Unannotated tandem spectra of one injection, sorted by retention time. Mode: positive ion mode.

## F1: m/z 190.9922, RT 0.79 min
* 105.9799 = 131
* 109.9358 = 123
* 139.9819 = 307
* 149.9644 = 206
* 150.9712 = 210
* 166.9847 = 201
* 167.9058 = 135
* 167.9770 = 999
* 180.9592 = 147
* 181.9689 = 131

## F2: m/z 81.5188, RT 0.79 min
* 79.0180 = 999
* 79.9694 = 229

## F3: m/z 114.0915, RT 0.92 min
* 97.0619 = 33
* 114.0916 = 999

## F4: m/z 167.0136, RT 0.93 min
* 76.0660 = 517
* 84.9616 = 870
* 124.0865 = 715
* 126.9478 = 939
* 139.9831 = 947
* 143.9973 = 999
* 144.9581 = 715
* 144.9766 = 586
* 149.9658 = 594
* 153.9940 = 715

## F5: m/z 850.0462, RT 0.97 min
* 228.9096 = 175
* 292.9214 = 160
* 411.9321 = 264
* 652.0473 = 240
* 675.9683 = 197
* 807.3259 = 178
* 808.0123 = 999
* 808.9963 = 188
* 837.6874 = 175
* 850.0577 = 188

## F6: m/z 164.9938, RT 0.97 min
* 106.9507 = 339
* 124.0867 = 413
* 131.0689 = 438
* 141.9787 = 999
* 142.9767 = 429
* 162.0130 = 487
* 163.0344 = 413

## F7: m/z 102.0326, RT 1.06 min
* 79.0157 = 363
* 84.9607 = 303
* 88.0227 = 999
* 97.0276 = 256

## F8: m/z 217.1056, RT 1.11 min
* 74.9739 = 246
* 125.9850 = 242
* 128.9469 = 251
* 170.9807 = 246
* 176.9304 = 255
* 181.9613 = 356
* 194.9441 = 406
* 197.9887 = 274
* 211.9686 = 278
* 217.1060 = 999

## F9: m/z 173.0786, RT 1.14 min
* 84.9620 = 524
* 97.9847 = 398
* 114.0910 = 999
* 126.9881 = 328
* 131.9399 = 356
* 131.9558 = 335
* 144.0014 = 419
* 150.0229 = 454
* 151.0279 = 391
* 173.0789 = 755

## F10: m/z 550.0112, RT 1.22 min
* 205.8944 = 606
* 419.5014 = 427
* 434.3678 = 589
* 439.1586 = 461
* 453.9442 = 529
* 459.8539 = 615
* 471.0014 = 683
* 519.0169 = 478
* 526.9977 = 999
* 527.5032 = 435

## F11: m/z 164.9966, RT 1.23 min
* 84.9598 = 500
* 96.9603 = 549
* 101.9626 = 519
* 103.9781 = 500
* 124.0880 = 999
* 135.0482 = 609
* 136.1294 = 470
* 141.9786 = 929
* 142.9634 = 440
* 161.9072 = 529

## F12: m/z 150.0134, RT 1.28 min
* 88.0180 = 354
* 89.0601 = 361
* 122.0237 = 389
* 127.0310 = 375
* 131.9310 = 389
* 132.0058 = 999
* 133.0364 = 312
* 146.0345 = 395
* 147.0237 = 562
* 150.0168 = 673

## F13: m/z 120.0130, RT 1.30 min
* 97.0249 = 352
* 102.9709 = 999
* 106.0318 = 172
* 108.0083 = 319
* 116.0008 = 410
* 120.0136 = 147

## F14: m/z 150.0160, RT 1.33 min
* 86.9653 = 662
* 89.0581 = 694
* 90.9765 = 526
* 110.0177 = 610
* 122.0236 = 337
* 132.0028 = 831
* 133.0087 = 568
* 137.0564 = 641
* 148.0160 = 526
* 150.0134 = 999

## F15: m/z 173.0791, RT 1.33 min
* 84.9616 = 386
* 114.0939 = 999
* 132.0054 = 283
* 138.9904 = 340
* 143.9921 = 263
* 149.9355 = 252
* 150.0173 = 458
* 154.9505 = 355
* 155.0817 = 304
* 173.0778 = 494

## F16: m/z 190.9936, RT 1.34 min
* 98.9534 = 159
* 108.9441 = 204
* 125.9850 = 143
* 138.1314 = 178
* 149.9661 = 344
* 150.9743 = 143
* 151.0354 = 146
* 166.9798 = 236
* 167.9775 = 999
* 179.9611 = 143

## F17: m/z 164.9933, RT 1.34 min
* 100.9591 = 517
* 103.9820 = 88
* 124.0059 = 193
* 124.0856 = 999
* 125.0620 = 175
* 141.9807 = 359
* 147.0523 = 482
* 149.0797 = 491
* 153.9101 = 44

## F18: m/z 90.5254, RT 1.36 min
* 79.0189 = 973
* 82.9267 = 33
* 88.0218 = 999

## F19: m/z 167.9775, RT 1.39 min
* 84.9589 = 224
* 116.9683 = 268
* 121.9750 = 180
* 125.9885 = 174
* 126.9493 = 227
* 139.9764 = 177
* 141.9848 = 205
* 143.9942 = 261
* 149.9664 = 258
* 167.9765 = 999

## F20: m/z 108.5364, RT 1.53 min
* 87.0035 = 999
* 95.0125 = 937
* 98.0165 = 952
* 100.1181 = 437

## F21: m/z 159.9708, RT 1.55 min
* 97.9690 = 400
* 98.9715 = 488
* 100.9334 = 416
* 113.9610 = 431
* 131.9759 = 503
* 133.0227 = 527
* 137.9916 = 496
* 141.9617 = 392
* 141.9769 = 543
* 159.9670 = 999

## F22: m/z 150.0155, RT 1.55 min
* 80.9920 = 357
* 87.0471 = 478
* 89.0601 = 307
* 104.0066 = 293
* 126.8362 = 435
* 128.0235 = 342
* 132.0031 = 585
* 138.0266 = 328
* 150.0138 = 999

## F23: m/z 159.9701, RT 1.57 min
* 97.9695 = 369
* 113.9663 = 385
* 114.0903 = 459
* 118.9446 = 598
* 131.1149 = 401
* 136.9496 = 467
* 137.9893 = 360
* 141.9595 = 360
* 141.9752 = 573
* 159.9730 = 999

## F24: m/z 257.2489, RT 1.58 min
* 89.0609 = 613
* 107.0848 = 504
* 142.9993 = 479
* 151.0994 = 395
* 217.0100 = 453
* 224.9481 = 495
* 224.9750 = 479
* 228.9225 = 361
* 239.1484 = 873
* 257.2490 = 999

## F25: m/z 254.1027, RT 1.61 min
* 136.9565 = 453
* 172.1016 = 370
* 213.0100 = 426
* 219.1295 = 527
* 224.1405 = 537
* 236.9511 = 527
* 237.0766 = 435
* 237.1348 = 370
* 239.1511 = 999
* 254.1058 = 943

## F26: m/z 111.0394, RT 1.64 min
* 74.9740 = 124
* 79.0173 = 439
* 79.0619 = 62
* 87.0020 = 491
* 88.0252 = 319
* 96.0086 = 244
* 97.0276 = 999
* 99.0114 = 491
* 109.0374 = 215

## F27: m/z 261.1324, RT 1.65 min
* 143.9939 = 304
* 163.0065 = 378
* 179.9289 = 412
* 201.0133 = 391
* 204.0294 = 371
* 218.9287 = 391
* 219.0140 = 371
* 221.0420 = 554
* 221.9958 = 324
* 261.1296 = 999

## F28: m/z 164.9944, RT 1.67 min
* 84.9543 = 885
* 89.0638 = 642
* 124.0867 = 728
* 125.9888 = 999
* 138.0287 = 614
* 141.9751 = 599
* 145.0438 = 542
* 164.9954 = 542

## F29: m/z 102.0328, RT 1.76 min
* 79.0175 = 715
* 88.0228 = 999
* 88.0722 = 96
* 89.0227 = 196
* 90.0216 = 200
* 96.9956 = 228
* 97.0284 = 280
* 97.1190 = 112
* 100.0306 = 228
* 102.0330 = 164

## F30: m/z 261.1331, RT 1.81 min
* 137.0958 = 201
* 143.9777 = 278
* 143.9984 = 290
* 144.9944 = 431
* 176.9282 = 30
* 186.9652 = 301
* 209.1447 = 296
* 221.0403 = 236
* 256.9644 = 195
* 261.1333 = 999

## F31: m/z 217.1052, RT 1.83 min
* 127.0775 = 245
* 144.0060 = 365
* 160.9946 = 264
* 162.0052 = 230
* 169.9865 = 230
* 180.1048 = 259
* 192.9990 = 355
* 194.9420 = 360
* 195.9434 = 418
* 217.1051 = 999

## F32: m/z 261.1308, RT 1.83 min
* 98.9849 = 459
* 106.0252 = 459
* 146.9725 = 393
* 166.9440 = 426
* 178.9939 = 450
* 180.0061 = 410
* 203.0392 = 467
* 216.9093 = 434
* 221.0531 = 581
* 261.1298 = 999

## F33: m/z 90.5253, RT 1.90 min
* 79.0165 = 791
* 87.0044 = 189
* 87.9696 = 308
* 88.0228 = 999
* 88.0927 = 189

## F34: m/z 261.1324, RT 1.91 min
* 143.9964 = 292
* 146.9514 = 200
* 179.9935 = 184
* 192.0095 = 223
* 200.0117 = 168
* 203.0393 = 181
* 204.8687 = 174
* 221.9610 = 174
* 223.2217 = 174
* 261.1331 = 999

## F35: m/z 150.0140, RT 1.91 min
* 99.0625 = 418
* 113.9628 = 282
* 128.0144 = 333
* 130.0424 = 512
* 139.9744 = 478
* 148.0525 = 632
* 150.0165 = 999

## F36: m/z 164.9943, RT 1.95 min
* 89.0579 = 500
* 122.9672 = 580
* 124.0858 = 783
* 133.0726 = 770
* 139.9339 = 999
* 141.9810 = 742
* 142.9843 = 648
* 143.9936 = 742
* 148.0156 = 513
* 160.9870 = 702

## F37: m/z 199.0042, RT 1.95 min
* 115.9598 = 538
* 115.9812 = 442
* 123.0444 = 557
* 158.0616 = 672
* 174.9526 = 355
* 175.9850 = 624
* 176.9728 = 509
* 177.9820 = 999
* 181.0148 = 480
* 181.9507 = 480

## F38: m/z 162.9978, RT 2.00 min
* 80.9416 = 202
* 98.9514 = 361
* 121.9706 = 319
* 125.9974 = 249
* 132.0083 = 206
* 138.9854 = 314
* 139.9823 = 999
* 143.9980 = 305
* 150.9765 = 206
* 162.9953 = 492

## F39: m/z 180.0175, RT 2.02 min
* 113.9647 = 646
* 127.9625 = 777
* 138.9716 = 484
* 139.0466 = 585
* 139.9610 = 999
* 155.9904 = 515
* 156.9833 = 585
* 157.9781 = 605
* 157.9969 = 494
* 162.9915 = 747

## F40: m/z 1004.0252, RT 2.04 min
* 125.0331 = 106
* 545.9537 = 118
* 566.9448 = 114
* 644.9803 = 92
* 781.9952 = 90
* 943.9956 = 999
* 944.1567 = 110
* 944.9976 = 330
* 945.9802 = 90
* 948.7195 = 102

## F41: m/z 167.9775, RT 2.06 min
* 84.9593 = 658
* 121.9758 = 263
* 125.9856 = 482
* 126.9494 = 668
* 139.9819 = 478
* 143.9656 = 292
* 144.9586 = 327
* 149.9734 = 268
* 164.9925 = 400
* 167.9756 = 999

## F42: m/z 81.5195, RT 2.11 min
* 79.0159 = 999

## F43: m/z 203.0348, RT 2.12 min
* 101.0590 = 514
* 119.9546 = 638
* 130.0943 = 561
* 140.9708 = 504
* 143.9928 = 571
* 144.9923 = 999
* 159.9672 = 561
* 162.0085 = 847
* 163.0015 = 580
* 174.9818 = 676

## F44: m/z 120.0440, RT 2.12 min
* 78.9877 = 335
* 97.0298 = 999
* 97.9886 = 370
* 101.9504 = 384
* 102.9364 = 182
* 102.9727 = 224
* 106.0274 = 566
* 112.9776 = 363
* 118.0352 = 496

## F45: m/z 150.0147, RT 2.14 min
* 84.9559 = 363
* 87.0431 = 596
* 105.9599 = 474
* 127.9848 = 464
* 128.0163 = 353
* 131.0644 = 202
* 132.0024 = 888
* 146.0390 = 484
* 150.0143 = 999

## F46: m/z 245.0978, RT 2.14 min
* 141.9498 = 880
* 144.9933 = 711
* 157.0685 = 846
* 184.9183 = 762
* 194.9431 = 999
* 202.0210 = 694
* 204.0551 = 609
* 204.9280 = 829
* 205.9282 = 592
* 222.9331 = 626

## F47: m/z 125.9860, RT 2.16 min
* 84.9603 = 999
* 104.0224 = 398
* 108.9627 = 325
* 108.9897 = 390
* 109.0271 = 430
* 112.0370 = 439
* 114.0197 = 528
* 115.0432 = 430
* 124.0212 = 430
* 125.9874 = 422

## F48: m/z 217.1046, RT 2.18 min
* 112.0727 = 257
* 121.0194 = 279
* 125.9862 = 194
* 158.0766 = 742
* 172.9753 = 185
* 175.9928 = 373
* 194.9389 = 500
* 200.0840 = 185
* 212.9569 = 211
* 217.1041 = 999

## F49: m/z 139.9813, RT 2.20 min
* 82.0282 = 284
* 108.9398 = 156
* 108.9627 = 148
* 109.0291 = 168
* 111.0836 = 156
* 116.9673 = 345
* 121.9749 = 171
* 135.0732 = 180
* 136.9978 = 177
* 139.9839 = 999

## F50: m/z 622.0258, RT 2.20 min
* 225.9381 = 121
* 416.9547 = 121
* 433.9396 = 121
* 490.3128 = 126
* 525.7540 = 159
* 540.0023 = 119
* 541.1551 = 126
* 541.9046 = 126
* 563.5026 = 134
* 622.0325 = 999

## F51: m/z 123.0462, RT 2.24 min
* 79.0149 = 754
* 82.0202 = 303
* 84.9595 = 284
* 88.0248 = 999
* 91.0266 = 438
* 97.0245 = 412
* 100.0326 = 419
* 104.0082 = 168
* 116.9618 = 264
* 120.0415 = 400

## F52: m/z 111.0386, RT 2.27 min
* 79.0169 = 369
* 87.0051 = 999
* 88.0214 = 539
* 96.0088 = 271
* 97.0289 = 262
* 98.0141 = 325
* 99.0103 = 800
* 100.0122 = 238
* 100.0301 = 335
* 109.0332 = 238

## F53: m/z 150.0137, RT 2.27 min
* 87.0207 = 427
* 89.0598 = 510
* 132.0032 = 624
* 133.0887 = 583
* 139.0487 = 780
* 144.9596 = 395
* 150.0129 = 999

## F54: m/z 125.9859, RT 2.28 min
* 84.9578 = 999
* 93.0168 = 458
* 102.9666 = 358
* 106.9773 = 440
* 106.9917 = 257
* 116.9639 = 513
* 125.9862 = 486

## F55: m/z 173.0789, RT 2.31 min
* 80.0621 = 255
* 84.9614 = 541
* 114.0876 = 338
* 116.0048 = 231
* 125.9877 = 231
* 130.9437 = 239
* 143.9966 = 255
* 149.9376 = 326
* 150.0144 = 195
* 173.0786 = 999

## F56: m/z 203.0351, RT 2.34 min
* 97.9886 = 690
* 115.9791 = 556
* 143.9955 = 999
* 144.0968 = 546
* 150.9863 = 546
* 155.9839 = 669
* 162.0083 = 566
* 167.0701 = 618
* 178.9955 = 844
* 180.0204 = 968

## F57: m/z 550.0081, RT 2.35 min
* 115.9586 = 767
* 134.9716 = 360
* 190.9552 = 360
* 221.9485 = 323
* 325.2422 = 347
* 493.9384 = 329
* 517.9922 = 341
* 519.4910 = 439
* 526.9855 = 999
* 527.4891 = 341

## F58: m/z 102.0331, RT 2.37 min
* 79.0171 = 776
* 84.9632 = 118
* 88.0216 = 999
* 88.9979 = 40
* 91.0275 = 134
* 92.0815 = 27
* 97.0281 = 420
* 100.0362 = 58

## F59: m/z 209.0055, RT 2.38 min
* 87.0412 = 690
* 125.9872 = 556
* 144.9573 = 556
* 149.9401 = 793
* 164.9491 = 546
* 167.9947 = 906
* 185.9579 = 484
* 185.9843 = 999
* 191.2081 = 505
* 193.1042 = 566

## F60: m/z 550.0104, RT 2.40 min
* 352.7567 = 377
* 400.0504 = 396
* 454.9031 = 396
* 474.9561 = 383
* 510.5168 = 402
* 519.0015 = 999
* 526.4836 = 383
* 526.9857 = 415
* 537.5213 = 446
* 539.5006 = 390

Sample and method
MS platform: maXis
This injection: run type: blank; method: C18 reversed-phase, positive mode, maXis
Study: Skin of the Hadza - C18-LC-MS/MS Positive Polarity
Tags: food, honey, plants, environment
Repository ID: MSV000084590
